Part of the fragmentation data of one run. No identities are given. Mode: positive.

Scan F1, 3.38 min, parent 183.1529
183.1506 = 28
165.0872 = 10
159.9707 = 39
159.1965 = 6
158.1488 = 11
157.1419 = 15
156.1378 = 100
153.0458 = 18
151.0706 = 12
143.9563 = 12
141.9611 = 35
127.9724 = 10
125.9880 = 17
123.1145 = 13
123.0836 = 13
122.1538 = 16
122.0592 = 11
118.9424 = 17
116.9779 = 11
114.9551 = 10
99.9385 = 13
97.9706 = 34

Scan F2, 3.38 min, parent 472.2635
470.5728 = 20
470.2740 = 69
470.2049 = 22
469.7789 = 95
469.3822 = 22
469.2809 = 46
469.2399 = 25
463.1521 = 21
462.4629 = 24
462.2664 = 40
461.7629 = 62
461.2666 = 100
451.2689 = 20
425.2942 = 28
415.1985 = 20
414.2908 = 21
406.1941 = 22
394.2126 = 19
380.9410 = 22
357.2089 = 23
341.2279 = 25
325.1031 = 23
300.1705 = 28
299.1679 = 28
298.6725 = 33
276.1659 = 20
254.1409 = 29
249.1286 = 31
245.9229 = 25
232.1302 = 26
223.0346 = 24
210.1252 = 25
201.9201 = 21
189.0409 = 26
157.0172 = 22
133.0883 = 19

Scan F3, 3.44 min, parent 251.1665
251.1640 = 100
249.0626 = 29
232.0742 = 48
194.1916 = 12
193.9975 = 43
192.2140 = 26
154.9917 = 38
132.9793 = 31
128.0715 = 34

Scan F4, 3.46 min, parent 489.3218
487.7905 = 46
487.2383 = 71
484.2942 = 54
483.7856 = 83
483.7426 = 64
483.2774 = 92
481.8058 = 49
481.3069 = 62
481.2746 = 45
480.7984 = 100
480.3655 = 49
477.9485 = 66
475.3633 = 57
474.1363 = 49
473.2441 = 51
472.2950 = 61
472.1885 = 79
457.1209 = 53
439.2564 = 67
438.1435 = 51
322.1249 = 54
284.1288 = 47
277.0892 = 47
276.9468 = 47
276.1559 = 76
266.9521 = 63
251.0386 = 53
245.1122 = 61
225.1288 = 57
213.0747 = 61
209.0967 = 59
208.1052 = 49
199.1055 = 76
193.1199 = 46
177.1127 = 76
165.0590 = 64

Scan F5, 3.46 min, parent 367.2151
365.1927 = 86
365.1439 = 100
350.1773 = 34
349.2136 = 30
347.1899 = 67
344.2339 = 58
323.0005 = 45
322.0285 = 56
320.0213 = 55
309.1610 = 74
293.1445 = 53
288.1274 = 56
265.1475 = 78
251.1250 = 67
248.0148 = 36
240.9555 = 55
239.8572 = 47
234.1138 = 45
211.0897 = 45
184.1242 = 60
183.0727 = 55
171.1161 = 32
122.0351 = 36
122.0175 = 71
107.0487 = 55
106.9726 = 88

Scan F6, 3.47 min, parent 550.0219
547.8419 = 37
538.5161 = 55
536.9751 = 52
535.1646 = 40
533.8626 = 41
533.2651 = 39
529.4855 = 42
527.4935 = 44
526.9991 = 100
526.5181 = 42
524.7663 = 44
524.2468 = 55
522.2577 = 43
521.2623 = 37
516.3403 = 33
516.2780 = 45
510.0071 = 50
478.2179 = 41
468.1845 = 34
422.8069 = 35
370.1749 = 51
370.1481 = 41
368.8438 = 42
363.1680 = 35
357.1148 = 37
352.1834 = 39
349.7120 = 32
332.9134 = 40
328.1454 = 47
291.1685 = 41
291.1311 = 37
281.0882 = 39
279.0768 = 67
255.9682 = 31
189.0437 = 45
133.9701 = 45

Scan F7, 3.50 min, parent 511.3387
509.7200 = 57
509.2304 = 49
506.2918 = 59
505.8101 = 77
505.2854 = 85
503.3130 = 100
502.8157 = 70
494.7903 = 59
472.2884 = 50
468.1246 = 49
466.7007 = 71
455.0263 = 43
442.9720 = 52
426.0581 = 48
408.9904 = 49
397.1419 = 41
383.0998 = 83
380.9491 = 39
336.1090 = 48
322.2524 = 85
295.6953 = 71
288.1006 = 39
286.8726 = 60
278.9806 = 50
277.1126 = 45
210.1196 = 66
209.1573 = 51
208.1772 = 50
199.1195 = 40
196.0791 = 48
180.0939 = 61
177.1155 = 41
144.0758 = 56

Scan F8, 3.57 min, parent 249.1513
249.1486 = 100
247.1446 = 17
247.0820 = 26
247.0570 = 22
237.2021 = 18
234.0591 = 15
232.0724 = 14
230.0882 = 16
229.1173 = 10
221.0218 = 23
219.9109 = 15
216.0302 = 23
213.9442 = 13
208.9818 = 20
191.0573 = 11
177.0440 = 20
173.0739 = 13
170.0143 = 14
155.0092 = 13
152.9868 = 20
140.9663 = 15
135.1034 = 6
115.0363 = 15
95.0896 = 14

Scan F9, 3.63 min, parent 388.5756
386.2337 = 38
371.2327 = 67
368.2025 = 36
359.1524 = 43
349.1768 = 36
343.1129 = 77
331.2095 = 52
329.0981 = 45
327.1805 = 42
326.1771 = 41
325.1859 = 52
325.0173 = 64
324.2465 = 43
317.1129 = 88
304.9295 = 78
303.1669 = 38
303.0907 = 48
282.2105 = 33
256.2742 = 46
254.0936 = 42
253.0860 = 55
245.0003 = 49
217.1255 = 64
214.0636 = 23
199.1280 = 88
191.0738 = 64
185.0517 = 54
177.1150 = 100
167.0670 = 74
163.0738 = 38
149.0258 = 59
137.8885 = 71
136.8483 = 39
133.0885 = 71
111.0759 = 68
102.0643 = 78

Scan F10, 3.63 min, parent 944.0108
942.3798 = 69
922.3765 = 54
914.2061 = 47
885.7625 = 51
880.3462 = 64
858.1590 = 66
856.2831 = 78
816.4924 = 64
777.0547 = 49
768.4865 = 75
766.5350 = 78
763.5355 = 68
761.2224 = 100
705.3768 = 61
698.9809 = 64
653.0001 = 54
648.0822 = 69
645.7036 = 95
630.0493 = 53
554.6638 = 76
498.9820 = 85
492.0985 = 59
485.1753 = 54
465.1889 = 69
418.0054 = 78
380.1263 = 95
364.1208 = 56
359.1185 = 53
357.0212 = 76
353.1031 = 63
310.8721 = 81
279.0970 = 63
278.0940 = 93
223.0084 = 53
163.0788 = 73
133.0667 = 47

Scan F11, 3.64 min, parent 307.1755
307.1740 = 67
305.1609 = 100
296.1297 = 15
279.0768 = 6
268.0553 = 31
261.0582 = 32
260.0849 = 32
235.9746 = 37
228.9726 = 42
228.8883 = 26
227.8569 = 30
227.0417 = 50
225.1497 = 18
215.1360 = 35
213.1298 = 28
203.0583 = 55
194.8743 = 25
181.0617 = 26
173.0953 = 38
171.1057 = 21
161.0926 = 47
134.9946 = 38
132.0539 = 30
131.0452 = 44
117.9354 = 28
107.0487 = 35

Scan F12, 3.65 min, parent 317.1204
315.3362 = 64
315.2309 = 100
315.0960 = 37
307.1221 = 52
299.2160 = 27
294.1982 = 56
289.0840 = 32
283.1000 = 47
279.1599 = 40
278.9073 = 15
278.0878 = 27
277.1090 = 46
275.9542 = 54
260.0978 = 66
250.0811 = 32
249.0764 = 56
247.1257 = 23
247.0475 = 55
243.1442 = 57
239.1704 = 52
237.1529 = 42
231.0216 = 61
227.0886 = 54
195.0160 = 71
177.0095 = 51
171.1004 = 44
163.0431 = 59
149.0596 = 47
132.0562 = 46
107.0528 = 45
102.0019 = 29

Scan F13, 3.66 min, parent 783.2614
783.2659 = 53
780.5911 = 57
728.1277 = 75
727.1777 = 74
721.2285 = 55
710.8510 = 89
709.8221 = 87
694.1957 = 72
681.7377 = 66
668.1936 = 60
653.2739 = 49
642.1481 = 64
637.7336 = 57
622.2115 = 75
600.7394 = 100
599.5110 = 68
592.9130 = 89
585.3642 = 79
573.1617 = 43
557.1497 = 83
495.0864 = 70
491.3170 = 87
483.7557 = 64
468.1629 = 62
446.8329 = 62
424.0311 = 72
401.1367 = 45
400.0415 = 83
392.0190 = 79
367.0918 = 68
338.0193 = 87
282.0865 = 79
207.0331 = 64
181.0456 = 70
137.0554 = 83
134.9993 = 64

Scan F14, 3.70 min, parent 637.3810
635.7036 = 52
635.4336 = 53
635.3985 = 62
635.3082 = 53
635.1381 = 45
634.8887 = 100
627.7774 = 43
627.3986 = 55
626.3822 = 44
613.3925 = 68
595.4201 = 45
595.1919 = 55
577.9731 = 43
536.1818 = 49
478.6874 = 59
467.7751 = 45
461.4018 = 41
438.2389 = 55
419.1769 = 43
405.7686 = 57
366.0895 = 50
362.0915 = 43
361.7318 = 43
353.2257 = 53
350.0839 = 61
347.1562 = 61
318.7123 = 59
315.2264 = 52
313.9065 = 48
297.1747 = 71
297.0238 = 47
276.1656 = 41
266.9583 = 48
218.1025 = 49
175.0346 = 43
133.0893 = 92

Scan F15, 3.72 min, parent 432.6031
415.2480 = 46
412.2957 = 35
397.2280 = 35
394.3738 = 35
390.0115 = 45
377.1940 = 38
374.1780 = 36
357.2006 = 39
343.9416 = 36
341.0876 = 41
335.1821 = 37
319.1882 = 48
313.0642 = 44
261.1349 = 52
245.1335 = 44
243.1508 = 62
231.1573 = 37
221.1189 = 68
207.0670 = 51
205.0875 = 55
199.1227 = 100
189.8951 = 39
181.0506 = 49
177.1131 = 50
171.9732 = 39
168.1071 = 55
155.0968 = 59
154.9691 = 39
146.0934 = 43
133.0852 = 77
131.0548 = 48
111.0713 = 45

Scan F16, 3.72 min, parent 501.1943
499.2338 = 13
474.3087 = 12
468.3128 = 13
460.8672 = 15
457.1201 = 13
455.2416 = 15
454.3462 = 13
451.4117 = 15
445.4409 = 15
444.1442 = 15
443.1597 = 15
442.3051 = 13
442.1498 = 35
441.8199 = 12
441.1532 = 100
417.0974 = 13
416.3094 = 14
414.8572 = 12
370.4154 = 13
355.0902 = 13
351.8468 = 15
351.1641 = 17
348.9043 = 16
327.8673 = 15
319.1207 = 12
312.9973 = 13
307.2646 = 12
287.0370 = 13
277.8344 = 15
233.1613 = 18
215.1444 = 12
203.0665 = 17
191.0705 = 12
137.0598 = 19
126.0682 = 13
112.9942 = 14

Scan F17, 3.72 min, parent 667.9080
665.9516 = 94
665.4229 = 87
659.8550 = 96
657.8835 = 68
655.3392 = 75
620.1076 = 87
597.3244 = 77
584.8240 = 70
584.5498 = 77
573.8326 = 79
568.9003 = 68
491.1044 = 83
488.6997 = 81
479.2686 = 77
466.5361 = 87
438.2386 = 70
414.2737 = 70
413.2780 = 70
403.0632 = 98
388.3903 = 85
385.0212 = 100
383.1728 = 81
382.8963 = 83
371.2048 = 91
320.6902 = 98
283.2267 = 66
261.1413 = 91
251.1579 = 92
249.1626 = 77
247.0972 = 79
241.1497 = 100
232.0658 = 79
221.1366 = 66
207.0699 = 83

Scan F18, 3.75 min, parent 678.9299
677.2656 = 60
676.9705 = 75
676.2581 = 62
675.5578 = 99
675.2682 = 84
663.8585 = 81
651.2199 = 58
649.4286 = 53
627.4880 = 71
621.2178 = 78
607.5859 = 64
601.7729 = 58
591.1014 = 58
584.0883 = 63
562.3320 = 60
556.8295 = 66
554.1797 = 63
518.2221 = 75
502.3065 = 53
482.5478 = 56
480.1729 = 52
456.1395 = 100
405.2555 = 53
369.1223 = 63
353.3153 = 52
343.9971 = 77
323.0822 = 63
245.0744 = 74
221.1388 = 71
213.0569 = 92
201.1176 = 67
197.0885 = 73
177.1125 = 60
155.1005 = 52
133.0847 = 53
90.0661 = 52

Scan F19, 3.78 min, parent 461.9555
460.2614 = 24
459.2711 = 24
459.1740 = 22
446.1393 = 24
443.2147 = 23
429.0738 = 32
421.8665 = 28
420.8454 = 24
415.0972 = 30
411.1782 = 31
396.0321 = 23
380.2358 = 25
335.1755 = 26
287.1826 = 28
286.1752 = 26
283.1789 = 29
270.1150 = 30
266.1757 = 23
265.1725 = 40
243.1510 = 35
232.1300 = 29
222.1473 = 40
221.1374 = 100
210.1154 = 30
202.9818 = 30
199.1260 = 31
177.1077 = 86
159.1087 = 30
155.0988 = 34
151.0731 = 23
146.0938 = 28
144.0757 = 25
137.0578 = 23
133.0851 = 50
127.8486 = 34
84.9700 = 25

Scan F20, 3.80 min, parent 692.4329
690.2382 = 62
683.5004 = 80
683.2299 = 100
664.1212 = 67
664.0801 = 55
639.8863 = 92
620.3766 = 57
612.9745 = 88
597.7051 = 73
561.2200 = 72
551.2009 = 57
525.1221 = 62
507.0771 = 85
499.2083 = 70
463.8590 = 55
456.3556 = 55
452.1317 = 73
444.8919 = 63
425.0686 = 65
421.1230 = 60
412.1632 = 68
386.9024 = 58
385.1119 = 65
345.0725 = 50
339.1801 = 100
332.0681 = 83
331.1368 = 93
326.8995 = 53
322.1285 = 73
306.0805 = 53
259.1040 = 73
243.1226 = 53
227.1247 = 62
210.8845 = 72
203.1378 = 60
177.0546 = 52

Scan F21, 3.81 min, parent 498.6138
496.9589 = 100
496.0037 = 30
491.9382 = 34
491.6807 = 25
491.2794 = 55
489.9587 = 48
489.7925 = 25
454.9456 = 25
356.1381 = 33
338.8505 = 33
337.2005 = 23
318.1980 = 36
300.1842 = 27
276.1693 = 27
266.1720 = 24
254.1355 = 26
243.1478 = 24
242.1401 = 24
221.1402 = 25
210.1174 = 31
178.9049 = 24
177.1118 = 24
155.0884 = 25
144.0781 = 29
133.0886 = 44
102.0683 = 24

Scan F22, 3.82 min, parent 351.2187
349.1984 = 100
349.1617 = 41
349.0205 = 52
347.6835 = 52
336.1819 = 48
333.1605 = 57
333.1133 = 74
320.9298 = 46
311.0860 = 64
309.1972 = 65
308.0827 = 35
283.7602 = 52
283.0969 = 57
279.0869 = 72
261.8917 = 74
251.9981 = 57
246.0603 = 33
233.8674 = 23
228.8132 = 42
227.7880 = 52
220.9419 = 65
213.1503 = 65
203.8219 = 71
190.9417 = 41
183.1051 = 57
175.0718 = 58
160.1319 = 55
159.0861 = 78
123.0418 = 68
113.9632 = 81

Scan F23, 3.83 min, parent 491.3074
489.2272 = 22
485.2911 = 12
471.1519 = 13
470.6554 = 13
450.9693 = 12
440.2709 = 13
421.0132 = 11
409.0146 = 14
397.0191 = 11
359.0846 = 13
338.1624 = 13
336.1638 = 12
321.1546 = 12
319.1750 = 12
314.1367 = 14
301.0469 = 14
300.8535 = 15
289.1521 = 13
272.1729 = 12
266.1694 = 13
265.1602 = 20
243.1502 = 26
236.1492 = 15
222.1060 = 15
221.1369 = 100
210.1213 = 28
199.1261 = 69
186.1143 = 11
177.1131 = 24
168.1076 = 13
146.0939 = 14
133.0864 = 23
118.0977 = 14
117.0921 = 13
103.0719 = 11
102.0684 = 11

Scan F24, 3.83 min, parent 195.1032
193.0898 = 50
177.0256 = 63
172.0415 = 85
160.0615 = 100
135.0804 = 78
93.0708 = 74

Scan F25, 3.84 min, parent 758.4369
758.4265 = 100
755.9460 = 33
755.4470 = 17
752.2946 = 15
740.3897 = 21
736.4479 = 21
720.7646 = 15
706.4553 = 20
652.5375 = 18
594.0287 = 15
574.7166 = 23
550.1274 = 22
532.1865 = 16
528.2095 = 15
512.9418 = 15
455.1793 = 15
454.1568 = 24
436.2427 = 16
399.2266 = 18
373.9675 = 18
373.1560 = 19
371.1101 = 14
351.1204 = 23
351.0719 = 15
341.1364 = 15
323.0902 = 17
313.1849 = 17
309.1484 = 16
266.1792 = 17
232.1362 = 23
221.1403 = 14
161.1130 = 15
144.0854 = 19
144.0424 = 21
133.0827 = 28
117.1244 = 20

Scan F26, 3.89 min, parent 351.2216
349.1987 = 81
317.2475 = 89
309.9605 = 79
309.3683 = 81
302.9659 = 77
295.2403 = 64
295.2027 = 15
264.7202 = 55
237.1562 = 85
230.7437 = 83
190.8758 = 64
166.0961 = 70
128.0513 = 100
121.8660 = 13

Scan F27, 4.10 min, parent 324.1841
324.1793 = 100
321.1825 = 13
316.0113 = 28
303.2807 = 20
300.0286 = 25
286.2927 = 18
286.2422 = 11
285.2776 = 62
282.1197 = 18
281.1146 = 19
279.9548 = 26
278.0139 = 30
277.1154 = 22
277.0691 = 13
265.8768 = 24
265.2510 = 20
264.7360 = 10
219.0999 = 24
182.8922 = 9
160.9965 = 33
157.1368 = 21
149.0571 = 26
148.0506 = 27
103.0374 = 19

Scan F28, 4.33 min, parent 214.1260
185.0315 = 72
184.0961 = 55
174.9943 = 100
151.9466 = 87
125.9930 = 89
101.9953 = 87

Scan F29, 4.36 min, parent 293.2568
291.2281 = 41
291.1349 = 42
281.7794 = 4
279.2416 = 42
274.1807 = 26
274.1049 = 41
273.2161 = 20
234.1583 = 30
231.1293 = 22
229.8847 = 5
229.1250 = 49
201.8569 = 33
200.0713 = 32
199.1464 = 25
197.8876 = 24
196.0083 = 30
162.1354 = 34
161.1448 = 34
160.1334 = 100
142.1279 = 28
142.0970 = 27
125.1379 = 36
102.0957 = 31
75.8780 = 23

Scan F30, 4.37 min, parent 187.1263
171.1492 = 58
171.1049 = 51
169.1247 = 55
167.0609 = 18
166.8680 = 39
165.9850 = 60
165.0072 = 44
164.9816 = 38
163.9405 = 49
163.1110 = 55
162.9763 = 48
157.9904 = 51
156.0710 = 92
155.9711 = 56
154.9762 = 57
151.9786 = 44
149.0930 = 40
147.0687 = 69
145.9536 = 52
145.9285 = 57
145.1062 = 66
145.0178 = 60
144.8978 = 45
143.0044 = 77
135.0472 = 66
125.9897 = 45
125.0200 = 47
123.1140 = 48
116.9537 = 100
116.9365 = 45
105.9333 = 62
105.0361 = 61
100.0097 = 49
99.9699 = 47
98.0061 = 34

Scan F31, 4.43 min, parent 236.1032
236.0996 = 100
234.1796 = 29
232.1682 = 9
221.0975 = 34
219.8743 = 22
219.0253 = 20
212.9313 = 31
197.9492 = 25
196.9734 = 31
189.0400 = 35
185.1317 = 26
178.0081 = 29
177.0904 = 24
165.9952 = 33
162.9203 = 31
155.9735 = 31
103.0653 = 33
94.0403 = 18

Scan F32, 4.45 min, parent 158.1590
149.0273 = 43
142.0401 = 19
141.9630 = 100
139.9642 = 51
136.9383 = 48
131.8567 = 42
119.1002 = 62
117.9326 = 29
87.9483 = 54
83.0310 = 48

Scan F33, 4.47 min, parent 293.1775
291.1738 = 59
286.7495 = 48
274.2275 = 51
273.2204 = 100
259.0674 = 33
237.1456 = 30
235.1275 = 35
231.0507 = 30
227.1564 = 49
224.1376 = 19
219.1755 = 33
193.0056 = 36
185.1046 = 40
161.1296 = 45
160.1340 = 100
146.0909 = 32
140.1116 = 42
132.9901 = 60
113.1144 = 28
112.0756 = 34
102.0557 = 36
98.0947 = 47
98.0671 = 36

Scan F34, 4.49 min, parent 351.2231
349.1982 = 100
349.1486 = 30
348.9701 = 34
347.6963 = 23
345.1704 = 32
339.8822 = 62
335.2211 = 37
331.2509 = 30
330.1075 = 44
329.1718 = 32
324.2051 = 30
323.7037 = 18
323.1275 = 28
321.2488 = 35
317.1783 = 38
313.3238 = 38
309.8886 = 43
308.2689 = 32
295.1907 = 30
291.0617 = 17
289.1130 = 23
288.9202 = 44
276.9818 = 47
266.0249 = 35
262.9572 = 26
258.2161 = 15
258.1746 = 15
232.9510 = 36
223.9321 = 32
200.0262 = 35
156.9491 = 22
149.1391 = 38
133.1095 = 44

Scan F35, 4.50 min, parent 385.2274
385.2257 = 100
383.1850 = 64
367.9902 = 59
345.0706 = 61
339.9996 = 29
337.1055 = 54
326.3403 = 46
317.1251 = 66
303.2898 = 46
303.2032 = 84
301.0967 = 75
283.0852 = 73
276.2735 = 64
269.0844 = 70
250.1364 = 79
239.0677 = 86
227.1624 = 86
227.1234 = 66
215.0678 = 57
209.1446 = 57
200.8347 = 82
183.1067 = 48
151.0380 = 62
146.0473 = 36

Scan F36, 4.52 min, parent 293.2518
291.1875 = 45
291.1518 = 46
275.1701 = 31
273.3281 = 23
273.2222 = 82
263.2187 = 46
253.9748 = 52
253.0085 = 53
251.8862 = 38
245.9654 = 25
245.2575 = 26
241.0501 = 40
239.0432 = 26
235.0544 = 45
229.9632 = 43
228.9595 = 43
227.9550 = 32
227.1235 = 31
223.0724 = 43
221.0857 = 62
211.9829 = 45
210.1213 = 70
209.8733 = 45
187.0264 = 48
177.1145 = 71
161.1474 = 46
161.0564 = 46
160.1343 = 100
160.0807 = 33
142.1208 = 40
140.1163 = 41
115.9573 = 16
114.9631 = 5
113.0616 = 52

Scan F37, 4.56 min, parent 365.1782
363.2459 = 100
363.2098 = 47
362.2757 = 45
362.2265 = 52
362.2000 = 68
360.6641 = 60
351.2079 = 52
347.9488 = 68
341.2410 = 47
341.0022 = 51
338.9952 = 43
337.1107 = 62
336.0524 = 74
333.2132 = 53
321.1206 = 49
320.9566 = 48
316.9375 = 71
312.0854 = 55
309.0346 = 75
307.0789 = 51
306.2391 = 45
304.2610 = 43
296.1420 = 65
281.1348 = 49
272.0827 = 68
271.1678 = 43
265.1463 = 71
254.0351 = 48
250.0894 = 71
249.1211 = 60
249.0394 = 45
214.2283 = 45
200.1558 = 51
155.1025 = 47
113.9435 = 62
107.9643 = 45

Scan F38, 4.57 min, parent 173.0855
171.1465 = 88
171.0554 = 75
165.0046 = 68
154.0338 = 100
133.0016 = 71
130.0352 = 80
128.9845 = 63
125.9830 = 27
125.1335 = 61
122.0829 = 68
115.0421 = 78
90.9005 = 75

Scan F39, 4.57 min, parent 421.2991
421.2974 = 49
419.2691 = 69
419.2342 = 100
419.1957 = 43
418.8740 = 41
405.2302 = 46
402.1318 = 40
401.1548 = 29
400.9915 = 35
398.8904 = 44
380.2592 = 51
380.2200 = 38
373.9345 = 36
367.1893 = 26
363.4469 = 33
340.2016 = 47
339.2187 = 49
337.1914 = 35
335.1445 = 44
334.1510 = 44
332.4073 = 70
314.9286 = 36
304.7019 = 35
299.0976 = 55
280.1069 = 35
275.1668 = 35
273.1538 = 57
272.7790 = 29
265.1560 = 64
258.9010 = 33
236.1662 = 41
233.9240 = 58
224.1496 = 38
223.2181 = 65
220.1695 = 59
157.1038 = 42

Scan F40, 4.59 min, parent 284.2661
282.1609 = 87
282.1387 = 75
280.9934 = 68
280.3134 = 87
266.2588 = 85
265.2497 = 39
264.1525 = 16
262.0578 = 80
242.1078 = 68
240.1057 = 20
239.1416 = 41
225.2233 = 43
225.1576 = 41
225.1188 = 81
223.0932 = 72
221.9742 = 41
209.1504 = 70
206.8117 = 59
200.8715 = 23
200.1755 = 55
199.1858 = 68
183.1822 = 100
171.1387 = 41
169.0367 = 64
165.0710 = 52
163.1490 = 45
148.1203 = 41
143.1022 = 70
138.1331 = 62
137.0525 = 59

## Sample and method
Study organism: Homo sapiens
MS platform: maXis
Preparation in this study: Moist swabs (50% ethanol), extracted in ethanol-water (1:1); reverse-phase C18 LC, ESI positive, Bruker maXis Impact MS/MS.
Dataset: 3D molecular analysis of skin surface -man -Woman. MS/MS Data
